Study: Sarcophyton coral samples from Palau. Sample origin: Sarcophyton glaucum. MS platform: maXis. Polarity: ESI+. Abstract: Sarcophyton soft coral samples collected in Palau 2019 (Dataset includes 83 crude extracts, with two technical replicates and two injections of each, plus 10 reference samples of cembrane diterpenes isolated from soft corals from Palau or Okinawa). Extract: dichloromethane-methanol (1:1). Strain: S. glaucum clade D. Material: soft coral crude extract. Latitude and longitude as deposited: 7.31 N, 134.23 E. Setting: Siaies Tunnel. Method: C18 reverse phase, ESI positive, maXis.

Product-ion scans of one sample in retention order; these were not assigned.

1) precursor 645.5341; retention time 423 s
vs >60%: m/z 264.2530 502.4944 520.5051
s 25-60%: m/z 280.2494 503.4986 521.5100
m 5-25%: m/z 135.0892 256.2468 262.2368 265.2559 281.2514 327.2199 500.4801 501.4843 504.5030 518.4912 519.4938 522.5161 627.5222 643.4753
w <5%: m/z 81.0333 83.0500 93.0340 95.0509 107.0529 109.0706 126.0026 138.0045 145.0742 282.2664 328.2153 339.1815 341.1955 523.5229 643.4339 644.0162

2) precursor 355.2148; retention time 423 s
vs >60%: m/z 355.2143
m 5-25%: m/z 81.0349 135.0913 173.1081 195.0900 230.1244
w <5%: m/z 266.2709 284.2747 329.1783

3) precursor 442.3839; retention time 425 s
vs >60%: m/z 442.3822
s 25-60%: m/z 84.9946
m 5-25%: m/z 85.0661 95.0535 104.0762 109.0709 137.1064 144.0756 145.0769 154.9150 184.0471 222.0370 281.2697 350.0320 373.1579 383.3009 384.3124 397.2368
w <5%: m/z 317.1073 440.2661

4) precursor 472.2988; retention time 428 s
vs >60%: m/z 412.2751 472.3000
m 5-25%: m/z 311.2782 315.2161 369.3437 413.2801 414.2802 469.4384
w <5%: m/z 139.0495 180.0812 183.0444 184.0477 200.9328 251.0294 291.0502 307.0979 313.1865 331.1989 339.1500 375.2390 376.2464 469.2872 470.4612

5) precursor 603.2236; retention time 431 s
vs >60%: m/z 498.2023 499.2073 527.2053 603.2238
s 25-60%: m/z 500.2134 528.2083
m 5-25%: m/z 482.2036 483.2110 484.1905 497.1943 516.2099 520.2092 525.1886 526.1961 529.1842 543.1995 544.2080
w <5%: m/z 455.2168 456.2286 469.2097 471.2114 472.2188 485.1920 488.2123 501.2151 512.1843 517.2125 521.2107 530.1924 531.2321 541.2149 545.2124 546.2205 548.2040 559.2339 575.2330

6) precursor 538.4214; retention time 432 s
vs >60%: m/z 104.0753 184.0510 538.4214
m 5-25%: m/z 86.0616 105.0793 124.9706
w <5%: m/z 166.0407 185.0533 200.9288 282.2690 343.1814 344.1891 349.2135 411.1755 493.3584

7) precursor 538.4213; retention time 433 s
vs >60%: m/z 104.0751 184.0512
s 25-60%: m/z 538.4193
m 5-25%: m/z 86.0619 105.0774 124.9716
w <5%: m/z 87.0634 117.0399 132.9659 166.0398 183.1917 185.0556 240.1285 262.2392 264.2534 284.2785 299.0533 343.1810 349.2071 361.1960 479.1628 520.4076 536.4615

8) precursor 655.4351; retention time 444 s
vs >60%: m/z 353.2002
s 25-60%: m/z 655.4326
m 5-25%: m/z 325.2032 337.1653 338.1769 339.1816 341.1980 354.2011 355.2068 653.3924
w <5%: m/z 81.0319 84.9939 107.0548 126.0008 151.0856 175.1262 185.1107 199.1276 201.1037 217.1025 223.1364 231.0829 267.1074 321.1710 323.1850 325.1663 326.2156 340.1821 342.2144 356.1805 357.1910 369.1892 516.5103 532.5125 652.5583 653.5561

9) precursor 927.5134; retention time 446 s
vs >60%: m/z 927.5126
m 5-25%: m/z 184.0508 651.2992 679.3290 925.5507
w <5%: m/z 104.0772 161.1151 203.1657 333.2268 337.1631 395.1644 424.3205 425.3201 443.2638 472.2380 499.3575 566.5507 587.5625 652.3002 655.4370 659.3724 667.6078 668.6036 677.4185 680.3362 696.4594 765.4554 766.4622 923.5410 924.5469

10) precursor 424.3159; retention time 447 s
vs >60%: m/z 424.3154
m 5-25%: m/z 136.0460 150.0640 360.3138
w <5%: m/z 109.0192 137.0521 151.0691 178.0972 206.1312 220.1490 248.1844 276.2179 290.2310 346.2979 361.3192 409.2899 410.2921 422.3004

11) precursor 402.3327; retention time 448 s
vs >60%: m/z 338.3314
m 5-25%: m/z 108.0165 339.3342
w <5%: m/z 320.3206 340.3363

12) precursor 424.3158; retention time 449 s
vs >60%: m/z 424.3156
m 5-25%: m/z 136.0458 150.0628 360.3137
w <5%: m/z 109.0184 122.0288 137.0517 148.0460 164.0804 165.0894 169.0518 178.0970 206.1306 220.1473 248.1795 276.2145 290.2330 318.2646 327.2458 345.2580 346.2977 358.2956 361.3201 362.3193 383.2737 409.2940 410.2970 422.3008

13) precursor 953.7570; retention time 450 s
vs >60%: m/z 345.3257
m 5-25%: m/z 75.0076 93.0209 327.3126 346.3298 499.3587
w <5%: m/z 85.0659 113.1023 115.0095 127.1203 133.0219 155.1523 169.1714 184.0498 197.2068 211.0427 229.0543 247.0675 253.2724 265.0776 328.3183 347.3356 423.3413 424.3342 487.3367 500.3646 639.3906

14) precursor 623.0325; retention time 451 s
vs >60%: m/z 540.0036 623.0315
s 25-60%: m/z 477.9859
m 5-25%: m/z 289.9290 331.9429 351.9492 393.9632 413.9700 415.9659 455.9827 475.9893 541.0042 558.0144
w <5%: m/z 290.9134 353.9468 373.9558 457.9778

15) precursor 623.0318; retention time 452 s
vs >60%: m/z 540.0040 623.0316
s 25-60%: m/z 477.9849
m 5-25%: m/z 331.9434 393.9630 413.9708 415.9648 455.9826 475.9885 541.0048 558.0154
w <5%: m/z 289.9300 351.9507 457.9787

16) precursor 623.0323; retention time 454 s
vs >60%: m/z 540.0041 623.0319
s 25-60%: m/z 477.9850 558.0159
m 5-25%: m/z 331.9431 351.9522 393.9631 413.9701 415.9669 455.9828 475.9886 541.0078
w <5%: m/z 289.9309 457.9759

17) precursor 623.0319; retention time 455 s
vs >60%: m/z 540.0036 623.0319
s 25-60%: m/z 477.9847 558.0145
m 5-25%: m/z 289.9284 331.9424 351.9520 393.9627 413.9699 415.9666 455.9821 475.9897 541.0063
w <5%: m/z 269.9218 290.9137 395.9569 457.9775

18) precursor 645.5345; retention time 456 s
vs >60%: m/z 264.2540 502.4948 520.5051
s 25-60%: m/z 280.2486 500.4793 503.4968 518.4897 521.5095 522.5219
m 5-25%: m/z 262.2377 265.2558 281.2539 327.2187 501.4796 504.5047 519.4935 523.5228 627.5184 643.4379
w <5%: m/z 79.0195 81.0364 83.0498 95.0514 97.0694 107.0514 119.0585 121.0706 126.0024 135.0882 256.2485 263.2430 282.2661 341.1982 343.2111 628.5157 644.0264

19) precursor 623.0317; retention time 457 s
vs >60%: m/z 540.0034 623.0317
s 25-60%: m/z 477.9849 558.0145
m 5-25%: m/z 289.9283 331.9438 351.9512 393.9628 413.9704 415.9658 455.9821 475.9892 541.0068
w <5%: m/z 290.9153 291.9255 457.9807 478.9798

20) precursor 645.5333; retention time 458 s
vs >60%: m/z 264.2539 502.4956 520.5076
s 25-60%: m/z 280.2502 500.4788 503.4986 518.4882 521.5119
m 5-25%: m/z 121.0710 262.2378 265.2577 281.2514 327.2195 501.4812 504.5033 519.4888 522.5184 523.5300 628.5282 643.4243
w <5%: m/z 83.0492 95.0527 97.0691 107.0567 109.0691 111.0852 123.0874 126.0037 135.0880 138.0044 256.2497 263.2426 328.2217 627.5238 642.4183 644.0057

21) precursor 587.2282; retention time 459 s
vs >60%: m/z 587.2278
m 5-25%: m/z 483.2153 484.2204 511.2093 512.2120 527.2053 528.2109 543.2348
w <5%: m/z 441.2032 455.2189 456.2259 457.2308 467.1956 468.1894 481.2013 482.2025 485.2251 486.2301 487.2074 488.2126 496.1848 499.2092 500.2159 501.2207 502.2235 509.1953 513.2224 514.2298 516.2508 529.2173 530.2202 541.2142 544.2419 545.2435 546.2515 558.0139

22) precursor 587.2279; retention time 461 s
vs >60%: m/z 587.2284
m 5-25%: m/z 455.2185 483.2150 484.2218 511.2107 512.2118 527.2073 543.2366 544.2380
w <5%: m/z 91.0199 95.0518 145.0746 301.1933 331.2032 440.1876 456.2211 457.2215 481.2028 482.2043 485.2226 486.2127 486.2415 487.2029 488.2232 496.1897 498.2054 499.2104 500.2140 501.2219 510.1974 513.2166 528.2070 529.2183 545.2499 558.0191 585.3651

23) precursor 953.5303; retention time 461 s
vs >60%: m/z 953.5306
m 5-25%: m/z 651.2979
w <5%: m/z 184.0506 283.0055 305.1979 325.2054 347.0911 405.1282 489.2437 543.2936 639.4056 652.3040 653.3065 705.3469 706.3480 791.4750 792.4792 951.5605

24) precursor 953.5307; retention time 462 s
vs >60%: m/z 953.5292
m 5-25%: m/z 651.3019
w <5%: m/z 184.0524 203.1240 293.0449 306.1996 325.2076 489.2468 544.2974 608.4922 639.3915 641.4069 652.3033 653.3000 705.3518 706.3523 759.5283 761.5384 791.4722 918.5568 949.5884 949.6689 950.6260 951.5723 951.6035

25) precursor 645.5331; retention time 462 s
vs >60%: m/z 264.2535 502.4933 520.5062
s 25-60%: m/z 280.2486 500.4777 503.4972 518.4905 521.5083 522.5227
m 5-25%: m/z 121.0719 126.0026 262.2388 263.2408 265.2560 281.2538 282.2628 501.4821 504.5061 519.4937 523.5248 541.2208 643.4352
w <5%: m/z 81.0308 83.0499 95.0520 109.0718 137.0684 149.0708 149.1082 252.2507 256.2488 325.2068 327.2168 356.1772 627.5214 628.5234

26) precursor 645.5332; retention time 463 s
vs >60%: m/z 264.2536 502.4950 520.5063
s 25-60%: m/z 262.2375 280.2505 500.4807 503.4984 518.4898 521.5092 522.5207
m 5-25%: m/z 121.0721 263.2384 265.2571 281.2525 327.2178 501.4827 504.5030 519.4930 523.5228 627.5123
w <5%: m/z 69.0283 83.0489 93.0388 95.0514 97.0318 107.0533 109.0691 122.0786 123.0883 126.0030 135.0876 149.1085 334.3007 628.5190 642.4225 643.4340

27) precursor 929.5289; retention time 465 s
vs >60%: m/z 929.5300
m 5-25%: m/z 653.3165
w <5%: m/z 85.0675 104.0764 184.0534 307.2112 337.1660 390.0205 566.5491 567.5587 651.3666 654.3221 679.3304 680.3348 681.3439 767.4803 926.6434 926.7153 927.5521 927.7189

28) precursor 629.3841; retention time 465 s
vs >60%: m/z 297.1726 315.1839
s 25-60%: m/z 177.0682 255.1594 279.1585 316.1855
m 5-25%: m/z 107.0537 147.0897 149.0709 151.0857 159.0910 171.0927 173.1092 185.1098 187.0898 189.0714 195.0958 197.1128 201.0701 205.1017 209.1142 211.1277 213.0710 213.1086 229.1028 237.1446 239.1258 241.1027 251.1645 256.1622 261.1489 269.1756 298.1788 583.3793 626.4284 627.4382

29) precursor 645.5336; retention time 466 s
vs >60%: m/z 264.2538 502.4934 520.5054
s 25-60%: m/z 280.2486 500.4789 503.4984 518.4919 521.5094 522.5203
m 5-25%: m/z 121.0705 256.2472 262.2382 263.2411 265.2559 281.2503 297.1705 327.2190 337.1649 501.4789 519.4935 523.5247 627.5335 643.4262
w <5%: m/z 94.0320 95.0531 109.0688 126.0025 135.0880 145.0729 177.0686 266.2615 282.2679 315.1855 341.1966 628.5237 642.4259

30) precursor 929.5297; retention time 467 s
vs >60%: m/z 929.5299
m 5-25%: m/z 184.0497 313.2604 566.5515 926.7070
w <5%: m/z 104.0752 216.9054 226.9388 251.1281 257.1782 321.3038 333.2395 350.0320 368.0359 388.2788 402.9684 564.5363 567.5543 585.4504 612.6980 653.3175 654.3170 667.6124 679.3237 724.5941 765.5256 767.4656 790.5951 873.5499 925.5581 926.5483 927.5625 927.7144

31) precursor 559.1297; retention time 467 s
vs >60%: m/z 559.1292
w <5%: m/z 90.9452 105.0400 223.0440 225.0310 226.0376 271.1170 271.1853 277.1011 282.0327 286.9970 303.0324 319.3873 356.0606 357.0505 503.3380

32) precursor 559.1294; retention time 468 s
vs >60%: m/z 559.1296
w <5%: m/z 81.0333 84.9289 109.0732 119.0574 131.0587 133.0730 149.0720 158.9410 200.0947 223.0493 233.1764 286.9919 302.1903 355.0597 357.0554 449.3707 542.4175

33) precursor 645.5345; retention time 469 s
vs >60%: m/z 264.2533 502.4953 520.5056
s 25-60%: m/z 280.2490 500.4789 503.4973 518.4895 521.5088 522.5217
m 5-25%: m/z 262.2353 265.2565 281.2547 327.2187 501.4841 519.4929 523.5267 627.5178 643.4399
w <5%: m/z 81.0338 83.0501 97.0681 109.0708 121.0709 126.0035 133.0727 135.0882 149.1067 247.2247 256.2462 263.2373 282.2630 325.2013 328.2202 451.2459 504.5054 643.4035

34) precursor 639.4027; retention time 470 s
vs >60%: m/z 325.2028
m 5-25%: m/z 326.2060 639.4025
w <5%: m/z 323.1880 327.2087 337.1616 343.2163 500.4794 518.4907

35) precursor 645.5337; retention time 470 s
vs >60%: m/z 264.2537 502.4950 520.5068
s 25-60%: m/z 280.2494 500.4794 503.4968 518.4916 521.5106 522.5214
m 5-25%: m/z 121.0743 135.0894 256.2484 262.2374 263.2389 265.2586 281.2544 326.2065 327.2138 501.4816 504.5013 519.4914 523.5226 642.4188
w <5%: m/z 81.0351 83.0495 95.0517 97.0677 109.0706 126.0041 149.1073 252.2522 325.1994 328.2153 505.5094 627.5209 643.4252

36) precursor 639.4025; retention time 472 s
vs >60%: m/z 325.2027
m 5-25%: m/z 326.2060 639.4018
w <5%: m/z 323.1866 324.1941 327.2080 337.1671 343.2157 500.4784 518.4925

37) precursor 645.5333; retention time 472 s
vs >60%: m/z 264.2537 502.4951 520.5063
s 25-60%: m/z 280.2487 500.4798 503.4993 518.4905 521.5095 522.5223
m 5-25%: m/z 256.2463 262.2378 263.2404 265.2556 281.2537 327.2192 501.4826 504.5017 519.4894 523.5234 627.5218 642.4184 643.4475
w <5%: m/z 93.0357 95.0529 97.0698 109.0693 121.0703 126.0026 133.0724 135.0872 245.2092 282.2595 326.2029 328.2171 524.5305 628.5276

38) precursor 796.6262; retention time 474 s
vs >60%: m/z 184.0510
m 5-25%: m/z 185.0542 796.6251
w <5%: m/z 104.0755 124.9693 132.0741 510.3933

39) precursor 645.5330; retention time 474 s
vs >60%: m/z 264.2534 502.4947 520.5062
s 25-60%: m/z 280.2505 500.4778 503.4976 518.4916 521.5118 522.5229
m 5-25%: m/z 121.0718 256.2453 262.2375 263.2381 265.2586 281.2544 282.2643 327.2163 501.4831 504.5027 519.4954 523.5195 643.4360
w <5%: m/z 93.0360 109.0713 111.0867 126.0022 135.0877 149.1065 334.2957 341.1948 372.2645 505.5096 585.3825 627.5180 642.4236 644.0142

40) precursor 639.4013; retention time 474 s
vs >60%: m/z 325.2026
s 25-60%: m/z 500.4805
m 5-25%: m/z 262.2385 280.2531 323.1859 326.2050 327.2153 337.1653 339.1783 518.4881 639.4001
w <5%: m/z 79.0182 105.0540 107.0557 133.0704 142.0529 151.0880 161.1046 165.1094 225.1529 231.0531 298.1922 324.1886 334.3020 338.1719 340.1888 341.1994 343.2163 451.2471 501.4847 554.2354 623.4085 636.4456 637.3882
